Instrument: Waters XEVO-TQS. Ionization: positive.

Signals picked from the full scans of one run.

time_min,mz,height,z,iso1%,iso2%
7.26,112.296,8.8e6,-,-,-
7.26,97.630,8.6e6,-,-,-
7.32,170.829,6.7e6,-,-,-
7.36,197.149,8.8e6,-,-,-
7.36,125.232,7.6e6,-,-,-
7.36,282.828,6.9e6,-,-,-
7.39,282.956,7.9e6,-,-,-
7.39,283.020,7.1e6,-,-,-
7.43,218.793,7.5e6,-,-,-
7.49,121.326,1.2e7,-,-,-
7.49,100.256,1.1e7,-,-,-
7.49,84.821,9.5e6,-,-,-
7.53,59.523,2.2e7,-,-,-
7.53,56.001,1.7e7,-,-,-
7.53,55.745,1.6e7,-,-,-
7.53,84.181,1.4e7,-,-,-
7.53,59.459,1.4e7,-,-,-
7.53,56.321,1.3e7,-,-,-
7.53,161.607,1.3e7,-,-,-
7.53,112.104,1.2e7,-,-,-
7.53,116.266,1.1e7,-,-,-
7.53,120.685,1.1e7,-,-,-
7.53,59.075,1.1e7,-,-,-
7.53,161.992,1.1e7,-,-,-
7.53,102.177,1.0e7,-,-,-
7.53,118.188,1.0e7,-,-,-
7.53,117.867,1.0e7,-,-,-
7.53,83.284,1.0e7,-,-,-
7.53,114.089,1.0e7,-,-,-
7.53,139.321,9.9e6,-,-,-
7.53,69.963,9.9e6,-,-,-
7.53,159.174,9.9e6,-,-,-
7.53,142.844,9.7e6,-,-,-
7.53,156.356,9.5e6,-,-,-
7.53,114.217,9.4e6,-,-,-
7.53,141.243,9.4e6,-,-,-
7.53,162.248,9.3e6,-,-,-
7.53,139.706,9.2e6,-,-,-
7.53,129.331,9.0e6,-,-,-
7.53,116.010,8.0e6,-,-,-
7.56,138.553,1.6e7,-,-,-
7.56,111.527,1.4e7,-,-,-
7.56,56.257,1.4e7,-,-,-
7.56,97.438,1.3e7,-,-,-
7.56,88.087,1.2e7,-,-,-
7.56,84.309,1.2e7,-,-,-
7.56,160.006,1.2e7,-,-,-
7.56,59.331,1.2e7,-,-,-
7.56,163.464,1.2e7,-,-,-
7.56,146.110,1.2e7,-,-,-
7.56,73.869,1.1e7,-,-,-
7.56,84.373,1.1e7,-,-,-
7.56,74.190,1.1e7,-,-,-
7.56,73.741,1.0e7,-,-,-
7.56,118.060,9.9e6,-,-,-
7.56,112.232,9.9e6,-,-,-
7.56,59.267,9.8e6,-,-,-
7.56,158.982,9.7e6,-,-,-
7.56,144.188,9.6e6,-,-,-
7.56,87.959,9.6e6,-,-,-
7.56,130.484,9.5e6,-,-,-
7.56,148.863,9.4e6,-,-,-
7.56,140.794,9.3e6,-,-,-
7.56,99.935,9.1e6,-,-,-
7.56,283.084,9.0e6,-,-,-
7.56,144.124,8.8e6,-,-,-
7.56,114.025,8.6e6,-,-,-
7.56,127.602,8.5e6,-,-,-
7.56,140.858,7.9e6,-,-,-
7.60,117.547,2.1e7,-,-,-
7.60,138.489,2.1e7,-,-,-
7.60,60.420,1.9e7,-,-,-
7.60,56.065,1.7e7,-,-,-
7.60,61.381,1.6e7,-,-,-
7.60,55.809,1.6e7,-,-,-
7.60,55.681,1.5e7,-,-,-
7.60,145.533,1.2e7,-,-,-
7.60,73.805,1.2e7,-,-,-
7.60,116.458,1.1e7,-,-,-
7.60,129.267,1.0e7,-,-,-
7.60,131.380,1.0e7,-,-,-
7.60,83.348,1.0e7,-,-,-
7.60,118.252,1.0e7,-,-,-
7.60,159.942,9.9e6,-,-,-
7.60,121.966,9.8e6,-,-,-
7.60,126.385,9.7e6,-,-,-
7.60,160.327,9.6e6,-,-,-
7.60,117.995,9.6e6,-,-,-
7.60,145.597,9.6e6,-,-,-
7.60,162.056,9.5e6,-,-,-
7.60,101.985,8.9e6,-,-,-
7.60,159.814,8.6e6,-,-,-
7.60,132.149,8.3e6,-,-,-
7.60,159.046,8.2e6,-,-,-
7.63,56.193,1.6e7,-,-,-
7.63,114.986,1.1e7,-,-,-
7.63,219.177,1.0e7,-,-,-
7.63,95.516,9.9e6,-,-,-
7.63,142.203,9.5e6,-,-,-
7.63,130.612,9.1e6,-,-,-
7.63,84.757,8.8e6,-,-,-
7.70,283.148,7.6e6,-,-,-
7.70,219.113,7.1e6,-,-,-
7.73,283.020,6.6e6,-,-,-
7.77,98.655,9.5e6,-,-,-
7.80,191.834,1.1e7,-,-,-
7.87,142.908,9.0e6,-,-,-
7.90,60.420,2.0e7,-,-,-
7.90,59.331,1.4e7,-,-,-
7.90,59.459,1.4e7,-,-,-
7.90,145.533,1.3e7,-,-,-
7.90,74.190,1.2e7,-,-,-
7.90,126.193,1.2e7,-,-,-
7.90,97.438,1.2e7,-,-,-
7.90,177.489,1.2e7,-,-,-
7.90,131.380,1.1e7,-,-,-
7.90,74.254,1.1e7,-,-,-
7.90,127.153,1.1e7,-,-,-
7.90,139.257,1.1e7,-,-,-
7.90,143.292,1.1e7,-,-,-
7.90,155.908,1.0e7,-,-,-
7.90,73.869,1.0e7,-,-,-
7.90,129.715,9.9e6,-,-,-
7.90,98.398,9.7e6,-,-,-
7.90,171.341,9.7e6,-,-,-
7.90,144.060,9.4e6,-,-,-
7.90,138.617,9.1e6,-,-,-
7.90,158.854,9.1e6,-,-,-
7.90,171.277,8.7e6,-,-,-
7.90,132.277,8.7e6,-,-,-
7.90,122.222,8.4e6,-,-,-
7.90,170.765,8.2e6,-,-,-
7.90,155.139,8.0e6,-,-,-
7.94,56.001,1.5e7,-,-,-
7.94,111.527,1.3e7,-,-,-
7.94,59.395,1.3e7,-,-,-
7.94,121.326,1.2e7,-,-,-
7.94,160.455,1.2e7,-,-,-
7.94,129.075,1.2e7,-,-,-
7.94,55.616,1.1e7,-,-,-
7.94,141.114,1.1e7,-,-,-
7.94,102.113,1.1e7,-,-,-
7.94,127.089,1.0e7,-,-,-
7.94,146.174,1.0e7,-,-,-
7.94,102.049,1.0e7,-,-,-
7.94,126.897,9.7e6,-,-,-
7.94,128.498,9.6e6,-,-,-
7.94,114.921,9.6e6,-,-,-
7.94,85.269,9.5e6,-,-,-
7.94,127.218,9.5e6,-,-,-
7.94,141.883,9.4e6,-,-,-
7.94,88.151,9.3e6,-,-,-
7.94,146.686,9.1e6,-,-,-
7.94,139.770,8.9e6,-,-,-
7.94,133.494,8.8e6,-,-,-
7.94,129.651,8.3e6,-,-,-
7.97,60.484,1.9e7,-,-,-
7.97,55.873,1.8e7,-,-,-
7.97,55.809,1.8e7,-,-,-
7.97,56.321,1.5e7,-,-,-
7.97,56.193,1.5e7,-,-,-
7.97,119.404,1.5e7,-,-,-
7.97,55.681,1.4e7,-,-,-
7.97,179.538,1.2e7,-,-,-
7.97,129.331,1.2e7,-,-,-
7.97,116.394,1.1e7,-,-,-
7.97,125.873,1.1e7,-,-,-
7.97,140.282,1.1e7,-,-,-
7.97,156.228,1.1e7,-,-,-
7.97,141.243,1.1e7,-,-,-
7.97,115.242,1.0e7,-,-,-
7.97,149.055,1.0e7,-,-,-
7.97,160.327,1.0e7,-,-,-
7.97,72.012,9.9e6,-,-,-
7.97,59.075,9.8e6,-,-,-
7.97,119.340,9.7e6,-,-,-
7.97,140.346,9.6e6,-,-,-
7.97,219.305,9.3e6,-,-,-
7.97,140.730,9.3e6,-,-,-
7.97,159.686,9.2e6,-,-,-
7.97,125.745,9.1e6,-,-,-
7.97,142.075,9.0e6,-,-,-
7.97,219.241,9.0e6,-,-,-
7.97,142.139,8.4e6,-,-,-
7.97,126.961,8.4e6,-,-,-
7.97,156.356,8.4e6,-,-,-
7.97,161.863,8.2e6,-,-,-
7.97,145.661,8.2e6,-,-,-
8.00,138.809,1.2e7,-,-,-
8.00,116.202,1.1e7,-,-,-
8.00,191.770,1.0e7,-,-,-
8.00,132.661,9.8e6,-,-,-
8.00,128.819,8.3e6,-,-,-
8.11,282.956,9.9e6,-,-,-
8.11,301.141,9.1e6,-,-,-
8.11,219.113,9.0e6,-,-,-
8.14,278.538,9.6e6,-,-,-
8.14,301.269,6.1e6,-,-,-
8.24,130.420,1.2e7,-,-,-
8.24,112.680,1.0e7,-,-,-
